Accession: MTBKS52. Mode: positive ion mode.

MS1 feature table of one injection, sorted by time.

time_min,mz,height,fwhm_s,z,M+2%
15.02,534.496,5.4e1,13,-,-
15.02,506.466,4.7e1,5,-,-
15.02,526.531,3.7e1,15,-,-
15.02,574.536,3.6e1,11,-,-
15.02,492.453,3.5e1,4,-,-
15.02,484.491,3.0e1,6,-,-
15.02,313.275,2.9e1,5,-,-
15.03,580.576,4.5e1,5,-,-
15.03,620.597,3.9e1,4,-,-
15.03,576.552,3.7e1,5,-,-
15.03,224.991,3.1e1,9,-,-
15.03,630.586,3.1e1,8,-,-
15.03,468.452,2.9e1,12,-,-
15.03,289.886,1.8e1,8,-,-
15.03,621.609,1.8e1,2,-,-
15.03,243.882,6.3e1,6,-,-
15.03,618.586,3.6e1,4,-,-
15.03,158.967,3.2e1,6,-,-
15.03,602.567,3.1e1,4,-,-
15.03,454.444,2.2e1,8,-,-
15.03,542.553,2.0e1,4,-,-
15.03,527.232,2.0e1,4,-,-
15.03,246.871,1.7e1,4,-,-
15.04,616.578,3.2e1,8,-,-
15.04,525.521,2.8e1,4,-,-
15.04,535.503,2.5e1,5,-,-
15.04,551.545,2.2e1,3,-,-
15.04,623.620,2.0e1,5,-,-
15.04,676.662,1.5e1,8,-,-
15.05,596.622,3.2e1,5,-,-
15.05,453.787,3.0e1,13,-,-
15.05,624.647,2.5e1,5,-,-
15.05,167.985,2.3e1,7,-,-
15.05,113.514,2.1e1,8,-,-
15.05,547.508,1.9e1,4,-,-
15.05,527.529,1.8e1,5,-,-
15.05,647.422,1.4e1,8,-,-
15.05,599.483,1.4e1,5,-,-
15.06,560.519,4.9e1,9,-,-
15.06,592.579,4.8e1,15,-,-
15.06,566.563,4.6e1,6,-,-
15.06,498.497,4.5e1,11,-,-
15.06,632.618,3.0e1,4,-,-
15.06,539.539,2.2e1,10,-,-
15.06,258.886,2.1e1,8,-,-
15.06,142.963,2.0e1,9,-,-
15.06,481.454,1.8e1,2,-,-
15.06,645.601,1.7e1,8,-,-
15.06,464.428,1.7e1,5,-,-
15.06,472.477,1.2e1,6,-,-
15.07,284.915,3.6e1,3,-,-
15.07,581.583,2.5e1,5,-,-
15.07,589.549,2.4e1,7,-,-
15.07,178.993,2.1e1,2,-,-
15.07,652.668,2.0e1,6,-,-
15.07,254.905,1.7e1,6,-,-
15.07,626.557,1.4e1,4,-,-
15.07,612.551,1.4e1,5,-,-
15.08,101.073,5.3e1,5,-,-
15.08,578.558,5.2e1,8,-,-
15.08,154.965,2.3e1,3,-,-
15.08,125.969,1.7e1,5,-,-
15.08,467.256,1.3e1,5,-,-
15.08,105.958,1.2e1,10,-,-
15.09,538.535,6.1e1,14,-,-
15.09,507.462,2.3e1,4,-,-
15.09,448.262,1.9e1,4,-,-
15.09,272.892,1.8e1,7,-,-
15.09,603.417,1.7e1,11,-,-
15.09,514.545,1.5e1,5,-,-
15.09,111.969,1.2e1,5,-,-
15.09,430.439,1.2e1,3,-,-
15.09,550.523,6.7e1,8,-,-
15.09,138.975,5.0e1,4,-,-
15.09,572.522,3.2e1,7,-,-
15.09,156.990,2.7e1,10,-,-
15.09,494.803,2.6e1,4,-,-
15.09,660.628,2.6e1,5,-,-
15.09,635.629,2.4e1,6,-,-
15.09,541.192,2.2e1,6,-,-
15.10,520.482,5.3e1,6,-,-
15.10,602.553,3.3e1,4,-,-
15.10,577.541,2.4e1,5,-,-
15.10,647.623,1.9e1,7,-,-
15.11,224.988,3.3e1,3,-,-
15.11,114.018,3.0e1,5,-,-
15.11,110.520,3.0e1,8,-,-
15.11,586.520,2.9e1,4,-,-
15.11,565.556,2.9e1,4,-,-
15.11,656.614,2.2e1,3,1,-
15.11,354.937,1.8e1,9,-,-
15.11,519.473,1.6e1,12,-,-
15.11,578.174,1.3e1,5,-,-
15.12,507.264,5.6e1,12,-,-
15.12,165.992,5.1e1,6,-,-
15.12,313.906,3.6e1,8,-,-
15.12,498.504,3.6e1,3,-,-
15.12,158.962,3.1e1,4,-,-
15.12,163.993,2.8e1,3,-,-
15.12,545.491,2.0e1,7,-,-
15.12,103.956,1.9e1,12,-,-
15.13,538.528,6.1e1,4,-,-
15.13,447.255,5.8e1,6,-,-
15.13,547.502,3.6e1,3,-,-
15.13,284.910,2.7e1,4,-,-
15.13,617.578,1.8e1,6,-,-
15.13,147.952,1.8e1,5,-,-
15.13,677.682,1.1e1,4,-,-
15.14,578.568,5.2e1,5,-,-
15.14,537.195,3.0e1,14,-,-
15.14,102.506,1.7e1,4,-,-
15.14,688.664,1.5e1,6,-,-
15.14,207.016,1.4e1,7,-,-
15.14,496.489,5.8e1,10,1,-
15.14,101.011,4.6e1,33,-,-
15.14,620.609,3.9e1,7,-,-
15.14,634.620,3.7e1,7,-,-
15.14,506.255,3.5e1,8,-,-
15.14,302.902,2.0e1,6,-,-
15.15,526.528,5.8e1,3,-,-
15.15,137.966,4.2e1,15,-,-
15.15,630.595,3.3e1,8,-,-
15.15,117.961,3.1e1,13,-,-
15.15,178.993,2.1e1,4,-,-
15.15,109.522,1.5e1,7,-,-
15.15,124.964,1.5e1,6,-,-
15.16,606.587,5.0e1,9,-,-
15.16,558.506,3.4e1,5,-,-
15.16,544.490,3.1e1,6,-,-
15.16,554.441,3.0e1,5,-,-
15.16,509.472,2.9e1,4,-,-
15.16,553.546,2.7e1,15,-,-
15.16,603.560,2.5e1,7,-,-
15.16,112.966,2.0e1,5,-,-
15.16,490.443,2.0e1,4,-,-
15.16,500.521,1.5e1,4,-,-
15.17,508.481,6.1e1,9,-,-
15.17,300.897,2.3e1,5,-,-
15.17,304.896,1.5e1,5,-,-
15.18,606.601,5.6e1,5,-,-
15.18,586.531,2.7e1,6,-,-
15.18,466.271,2.4e1,5,-,-
15.18,101.967,2.3e1,6,-,-
15.18,188.980,1.9e1,10,-,-
15.18,635.630,1.7e1,3,-,-
15.18,102.511,1.4e1,7,-,-
15.19,101.071,6.0e1,14,-,-
15.19,578.556,5.6e1,5,-,-
15.19,616.584,3.4e1,5,-,-
15.19,523.498,3.3e1,4,-,-
15.19,609.615,2.6e1,3,-,-
15.19,178.989,2.4e1,7,-,-
15.19,185.983,1.8e1,4,-,-
15.20,507.266,6.2e1,3,-,-
15.20,142.991,5.4e1,23,-,-
15.20,482.467,4.9e1,12,-,-
15.20,484.487,4.4e1,7,1,-
15.20,632.627,3.5e1,5,-,-
15.20,595.604,3.1e1,7,-,-
15.20,493.459,2.2e1,5,-,-
15.20,661.634,1.5e1,6,-,-
15.20,639.642,1.5e1,5,-,-
15.20,538.540,6.4e1,4,-,-
15.20,496.481,6.3e1,20,-,-
15.20,622.628,4.8e1,11,1,89
15.20,465.268,4.7e1,6,-,-
15.20,114.015,3.5e1,32,-,-
15.20,224.992,3.1e1,5,-,-
15.20,544.482,2.7e1,3,-,-
15.20,478.442,2.2e1,2,-,-
15.20,538.201,1.6e1,9,-,-
15.20,291.891,1.5e1,4,-,-
15.21,548.515,6.5e1,14,-,-
15.21,101.508,5.5e1,26,-,-
15.21,591.560,2.8e1,6,-,-
15.21,626.549,2.5e1,4,-,-
15.21,527.233,2.1e1,7,-,-
15.21,111.277,1.5e1,10,-,-
15.22,534.505,6.7e1,13,-,-
15.22,243.886,6.5e1,15,-,-
15.22,574.537,5.8e1,11,-,-
15.22,596.608,5.1e1,5,-,-
15.22,447.250,4.6e1,7,-,-
15.22,369.300,4.1e1,7,-,-
15.22,578.200,1.4e1,7,-,-
15.23,525.520,3.6e1,4,-,-
15.23,507.478,2.9e1,6,-,-
15.23,156.989,2.7e1,5,-,-
15.23,110.520,2.6e1,21,-,-
15.23,513.525,2.6e1,11,-,-
15.23,584.514,2.3e1,5,-,-
15.23,125.970,2.2e1,5,-,-
15.23,440.422,1.4e1,6,-,-
15.24,540.539,5.5e1,9,-,-
15.24,646.615,4.3e1,12,-,-
15.24,549.519,3.5e1,16,-,-
15.24,537.530,3.5e1,5,-,-
15.24,539.536,3.5e1,7,-,-
15.24,471.332,3.4e1,8,-,-
15.24,468.454,3.4e1,11,-,-
15.24,616.570,3.3e1,6,-,-
15.24,572.506,3.0e1,3,-,-
15.24,541.550,2.5e1,3,-,-
15.24,483.472,2.0e1,13,-,-
15.24,244.896,1.8e1,7,-,-
15.24,631.608,1.8e1,7,-,-
15.25,115.965,6.5e1,50,-,-
15.25,526.530,6.1e1,5,-,-
15.25,494.468,5.5e1,12,-,-
15.25,620.616,4.8e1,4,-,-
15.25,530.471,2.7e1,5,-,-
15.25,514.521,2.3e1,3,-,-
15.25,142.959,2.0e1,8,-,-
15.25,629.569,1.3e1,4,-,-
15.25,165.991,4.8e1,7,-,-
15.25,498.501,4.3e1,3,-,-
15.25,602.559,4.3e1,7,-,-
15.25,480.457,4.2e1,3,1,-
15.25,506.260,3.8e1,16,-,-
15.25,103.956,2.1e1,5,-,-
15.25,589.539,2.0e1,4,-,-
15.25,102.506,1.5e1,15,-,-
15.26,592.571,6.5e1,10,-,-
15.26,590.564,6.1e1,7,-,-
15.26,465.257,5.2e1,7,-,-
15.26,580.576,5.1e1,12,-,-
15.26,610.619,4.5e1,5,-,-
15.26,593.586,3.3e1,9,-,-
15.26,662.651,2.8e1,5,-,-
15.26,156.992,2.6e1,5,-,-
15.26,354.934,1.8e1,3,-,-
15.26,185.988,1.8e1,12,-,-
15.27,496.483,6.4e1,23,-,-
15.27,554.564,5.6e1,12,1,-
15.27,616.591,4.1e1,3,-,-
15.27,563.536,3.8e1,11,-,-
15.27,603.559,2.7e1,6,-,-
15.27,601.557,1.8e1,6,-,-
15.27,573.518,1.4e1,7,-,-
15.28,606.594,5.7e1,6,-,-
15.28,607.593,3.8e1,8,-,-
15.28,518.471,3.6e1,11,-,-
15.28,509.496,3.6e1,4,-,-
15.28,492.457,3.3e1,6,-,-
15.28,676.683,1.9e1,4,-,-
15.28,286.897,1.9e1,8,-,-
15.29,534.494,6.3e1,3,-,-
15.29,546.500,5.5e1,14,1,-
15.29,588.548,5.1e1,8,-,-
15.29,470.468,3.2e1,5,-,-
15.29,614.555,2.5e1,5,-,-
15.29,661.646,1.8e1,5,-,-
15.29,442.433,1.5e1,7,-,-
15.30,408.309,5.6e1,3,-,-
15.30,447.255,4.6e1,4,-,-
15.30,638.650,3.5e1,10,-,-
15.30,600.549,3.1e1,14,-,-
15.31,560.514,6.3e1,8,-,-
15.31,514.531,2.9e1,5,-,-
15.31,583.569,2.0e1,5,-,-
15.31,450.391,1.6e1,8,-,-
15.31,111.277,1.2e1,4,-,-
15.31,636.636,4.5e1,4,-,-
15.31,632.607,4.4e1,9,-,-
15.31,523.497,3.5e1,5,-,-
15.31,103.958,3.2e1,21,-,-
15.31,628.586,2.9e1,4,-,-
15.31,256.905,2.0e1,4,-,-
15.32,574.526,5.6e1,5,-,-
15.32,241.883,5.4e1,19,-,-
15.32,634.617,5.0e1,3,-,-
15.32,646.628,4.0e1,7,1,-
15.32,672.650,3.6e1,4,-,-
15.32,140.959,2.8e1,3,-,-
15.32,559.129,2.7e1,5,-,-
15.32,100.960,2.5e1,15,-,-
15.32,354.928,1.7e1,4,-,-
15.32,556.470,1.3e1,6,-,-
15.33,648.651,4.2e1,3,-,-
15.33,497.496,2.9e1,11,-,-
15.33,527.526,2.8e1,5,-,-
15.33,167.986,2.4e1,13,-,-
15.33,493.457,1.5e1,4,-,-
15.34,660.646,3.3e1,17,-,-
15.34,652.660,2.6e1,6,-,-
15.34,284.908,2.4e1,5,-,-
15.34,527.226,2.3e1,10,-,-
15.34,428.303,2.1e1,8,-,-
15.34,670.621,2.1e1,4,-,-
15.34,495.478,1.8e1,4,-,-
15.35,540.552,6.5e1,5,-,-
15.35,520.488,6.0e1,12,-,-
15.35,608.614,5.7e1,5,-,-
15.35,506.475,4.9e1,8,-,-
15.35,525.522,3.2e1,4,-,-
15.35,591.577,2.7e1,3,-,-
15.36,596.600,5.0e1,7,-,-
15.36,427.305,4.5e1,4,-,-
15.36,539.535,4.3e1,3,-,-
15.36,535.499,3.6e1,7,-,-
15.36,511.504,3.5e1,4,-,-
15.36,577.547,3.0e1,4,-,-
15.36,519.471,2.0e1,6,-,-
15.36,689.683,1.7e1,5,-,-
15.36,542.470,1.6e1,5,-,-
15.36,389.815,1.3e1,9,-,-
15.36,537.520,5.3e1,15,-,-
15.36,482.475,5.3e1,11,-,-
15.36,637.629,2.8e1,6,-,-
15.37,650.660,3.6e1,5,-,-
15.37,589.544,3.2e1,5,-,-
15.37,541.555,3.0e1,4,-,-
15.37,684.654,1.9e1,3,-,-
15.37,289.885,1.9e1,9,-,-
15.37,473.229,1.4e1,9,-,-
15.38,588.554,5.9e1,4,-,-
15.38,614.562,3.0e1,4,-,-
15.38,286.905,2.0e1,5,-,-
15.38,454.439,1.8e1,16,-,-
15.39,507.263,6.1e1,13,-,-
15.39,532.483,5.2e1,36,-,-
15.39,484.483,4.7e1,11,-,-
15.39,579.566,3.7e1,12,-,-
15.39,523.504,3.5e1,18,-,-
15.39,635.631,3.4e1,7,-,-
15.40,648.634,4.9e1,5,-,-
15.40,624.645,3.4e1,6,-,-
15.40,492.450,3.4e1,9,-,-
15.40,572.518,3.2e1,8,-,-
15.40,112.963,1.7e1,5,-,-
15.41,146.980,4.1e1,21,-,-
15.41,313.906,3.1e1,14,-,-
15.41,617.581,2.7e1,7,-,-
15.41,527.237,2.3e1,8,-,-
15.41,639.657,2.1e1,4,-,-
15.41,679.698,1.8e1,4,-,-
15.41,167.990,1.6e1,3,-,-
15.42,551.537,5.3e1,16,-,-
15.42,224.992,1.9e1,4,-,-
15.42,256.899,1.7e1,3,-,-
15.42,125.970,1.6e1,10,-,-
15.42,482.467,4.9e1,8,-,-
15.42,383.274,3.8e1,3,-,-
15.42,658.624,3.6e1,5,-,-
15.42,465.263,3.4e1,7,-,-
15.42,492.459,3.2e1,8,-,-
15.42,535.508,3.2e1,3,-,-
15.42,514.538,2.8e1,7,-,-
15.42,537.198,2.1e1,3,-,-
15.42,490.444,1.9e1,6,-,-
15.42,472.491,1.7e1,5,-,-
15.42,101.965,1.5e1,5,-,-
15.42,124.959,1.4e1,3,-,-
15.43,596.617,4.9e1,4,-,-
15.43,569.585,3.1e1,4,-,-
15.43,499.500,2.3e1,8,-,-
15.43,452.425,1.7e1,4,-,-
15.43,299.903,1.3e1,4,-,-
15.44,602.553,6.1e1,4,1,-
15.44,165.990,5.0e1,15,-,-
15.44,518.467,3.3e1,5,-,-
15.44,528.528,3.2e1,4,-,-
15.44,117.960,2.6e1,18,-,-
15.44,530.466,2.6e1,6,-,-
15.44,109.520,2.2e1,13,-,-
15.44,685.642,2.0e1,6,-,-
15.44,716.715,1.3e1,5,-,-
15.45,539.543,6.0e1,5,-,-
15.45,609.621,4.4e1,7,-,-
15.45,628.588,3.5e1,9,-,-
15.45,642.604,3.0e1,6,-,-
15.45,647.638,2.6e1,5,-,-
15.45,300.899,2.0e1,5,-,-
15.45,712.675,1.5e1,4,-,-
15.46,494.473,4.9e1,13,-,-
15.46,579.566,4.3e1,3,-,-
15.46,544.486,3.7e1,14,-,-
15.46,614.578,3.5e1,4,-,-
15.46,621.606,2.8e1,6,-,-
15.46,287.890,2.3e1,4,-,-
15.46,700.662,1.9e1,5,-,-
15.46,653.667,1.8e1,3,-,-
15.46,109.022,1.5e1,9,-,-
15.47,383.279,5.2e1,3,-,-
15.47,101.507,4.9e1,9,-,-
15.47,506.464,3.9e1,2,-,-
15.47,660.637,3.6e1,3,-,-
15.47,542.563,2.9e1,4,-,-
15.47,670.642,2.1e1,4,-,-
15.47,689.680,1.9e1,5,-,-
15.47,100.957,1.8e1,6,-,-
15.47,634.628,5.6e1,4,-,-
15.47,610.618,4.6e1,10,-,-
15.47,284.909,3.7e1,5,-,-
15.47,656.611,3.1e1,3,-,-
15.47,700.682,1.9e1,5,-,-
15.47,680.727,1.4e1,3,-,-
15.47,122.965,1.4e1,3,-,-
15.47,450.402,1.2e1,5,-,-
15.47,476.422,1.2e1,4,-,-
